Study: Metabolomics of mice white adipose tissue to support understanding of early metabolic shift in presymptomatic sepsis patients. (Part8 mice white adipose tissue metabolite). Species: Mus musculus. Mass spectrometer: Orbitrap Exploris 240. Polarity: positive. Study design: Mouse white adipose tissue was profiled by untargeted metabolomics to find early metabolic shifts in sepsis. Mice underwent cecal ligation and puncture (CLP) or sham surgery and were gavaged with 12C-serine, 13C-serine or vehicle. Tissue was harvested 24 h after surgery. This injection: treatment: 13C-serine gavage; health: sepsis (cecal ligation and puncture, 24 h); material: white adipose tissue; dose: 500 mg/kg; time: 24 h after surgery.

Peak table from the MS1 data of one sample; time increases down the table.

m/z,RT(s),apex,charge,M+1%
785.787,340,8.4e5,-,-
331.234,340,6.2e5,-,-
673.246,340,5.9e5,-,-
319.140,340,4.9e5,-,-
942.342,340,4.0e5,-,-
673.819,340,3.7e5,-,-
359.213,340,3.3e5,-,-
942.743,340,3.2e5,-,-
483.772,340,2.6e5,-,-
673.102,340,2.5e5,-,-
465.743,340,2.4e5,-,-
680.948,340,2.2e5,-,-
304.150,340,2.1e5,-,-
318.166,340,2.0e5,-,-
637.821,340,2.0e5,2,79
681.234,340,1.9e5,-,-
942.944,340,1.7e5,-,-
546.330,340,1.6e5,-,-
217.105,341,1.4e6,-,-
265.645,341,9.0e5,2,29
398.141,341,8.9e5,-,-
177.112,341,8.8e5,-,-
151.096,341,6.0e5,-,-
383.229,341,4.3e5,1,20
107.070,341,3.9e5,-,-
502.271,341,3.8e5,-,-
335.183,341,3.6e5,3,41
246.170,341,3.1e5,-,-
303.131,341,3.0e5,-,-
409.221,341,2.8e5,-,-
238.160,341,2.5e5,-,-
530.285,341,2.4e5,-,-
501.267,341,2.3e5,2,79
304.187,341,2.2e5,-,-
127.075,341,2.2e5,-,-
346.197,341,2.1e5,-,-
788.122,341,2.1e5,-,-
212.149,341,2.1e5,-,-
182.081,341,1.7e5,-,-
494.263,342,1.4e6,1,23
